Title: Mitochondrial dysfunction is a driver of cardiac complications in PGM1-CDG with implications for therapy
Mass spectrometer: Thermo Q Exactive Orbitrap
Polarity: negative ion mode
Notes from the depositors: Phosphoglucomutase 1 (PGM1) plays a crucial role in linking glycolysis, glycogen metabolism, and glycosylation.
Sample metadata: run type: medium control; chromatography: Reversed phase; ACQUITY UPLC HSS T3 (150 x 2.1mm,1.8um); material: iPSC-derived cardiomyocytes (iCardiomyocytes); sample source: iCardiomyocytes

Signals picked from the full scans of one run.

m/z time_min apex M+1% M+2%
204.124 21.85 5.2e5 - -
171.103 21.88 5.4e6 10 -
116.929 21.89 1.1e7 - -
200.129 21.89 2.8e6 9 -
240.124 21.89 1.6e6 - -
240.070 21.91 7.5e5 - -
128.108 21.92 3.1e6 8 -
168.103 21.92 7.1e5 - -
371.254 21.92 4.0e5 - -
294.132 21.93 1.1e6 - -
422.203 21.94 4.9e5 - -
198.114 21.95 2.0e6 - -
441.297 21.96 1.9e6 28 -
388.270 22.01 8.2e5 - -
268.191 22.01 4.8e5 - -
141.092 22.02 6.1e6 - -
274.166 22.02 2.5e6 13 -
317.207 22.02 1.0e6 19 -
219.143 22.02 8.5e5 - -
192.139 22.02 7.9e5 - -
264.137 22.02 7.7e5 18 39
332.207 22.02 3.8e5 - -
147.030 22.03 6.4e5 - -
316.176 22.04 6.9e5 18 -
223.145 22.06 1.4e6 - -
209.118 22.06 6.9e5 - -
573.116 22.08 8.7e5 - -
342.228 22.10 2.1e6 - -
282.207 22.10 7.7e5 - -
147.030 22.13 6.0e5 - -
343.231 22.13 4.2e5 - -
340.260 22.14 4.2e5 - -
352.158 22.15 9.1e5 - -
230.103 22.15 3.8e5 - -
325.249 22.19 1.6e6 18 -
158.119 22.20 7.5e6 10 -
240.124 22.20 4.0e6 - -
258.134 22.20 1.1e6 - -
199.098 22.20 6.8e5 - -
100.077 22.21 6.0e5 - -
174.114 22.24 2.8e6 10 -
232.155 22.24 8.3e5 - -
272.186 22.25 1.4e7 15 1
286.238 22.26 5.0e6 - -
212.165 22.26 3.3e6 - -
316.212 22.27 5.0e5 - -
258.171 22.28 8.6e5 16 -
130.944 22.29 1.4e7 - -
116.929 22.29 1.0e7 - -
141.092 22.29 6.7e6 - -
268.119 22.29 2.1e6 15 -
185.082 22.29 2.0e6 - -
256.155 22.29 1.2e6 - -
196.061 22.29 8.0e5 - -
154.124 22.29 6.7e5 - -
513.428 22.30 7.2e5 - -
213.169 22.30 3.9e5 - -
314.233 22.31 5.6e5 21 -
357.311 22.31 4.8e5 - -
287.242 22.32 8.1e5 - -
207.150 22.33 4.5e5 - -
529.423 22.34 6.1e5 - -
260.186 22.34 4.0e5 - -
330.228 22.35 4.0e5 - -
382.257 22.36 4.9e5 - -
116.929 22.37 1.0e7 - -
154.087 22.37 3.8e6 7 -
142.087 22.37 2.5e6 8 -
231.171 22.37 9.4e5 - -
147.030 22.37 6.9e5 - -
226.108 22.37 6.0e5 - -
241.127 22.37 5.2e5 - -
353.280 22.38 6.5e5 - -
510.329 22.38 5.9e5 - -
227.176 22.40 2.1e6 - -
212.979 22.41 6.7e5 - -
307.112 22.43 1.7e6 - -
116.929 22.44 1.0e7 - -
125.061 22.44 2.9e6 9 -
201.124 22.44 1.4e6 - -
168.989 22.44 1.4e6 - -
147.030 22.44 5.5e5 - -
274.129 22.48 5.9e5 - -
305.022 22.49 4.4e5 - -
254.085 22.54 8.7e5 - -
314.269 22.57 1.1e6 20 -
237.161 22.59 1.1e6 - -
213.124 22.59 1.1e6 16 -
196.134 22.60 1.4e7 - -
182.082 22.60 4.6e5 - -
275.205 22.64 3.7e5 - -
256.119 22.65 9.9e5 14 -
240.124 22.67 1.5e6 - -
269.187 22.67 4.3e5 - -
270.080 22.68 4.1e5 - -
147.030 22.69 6.5e5 - -
116.929 22.70 9.5e6 - -
274.202 22.70 2.1e6 - -
369.275 22.70 4.2e5 - -
125.097 22.70 4.0e5 - -
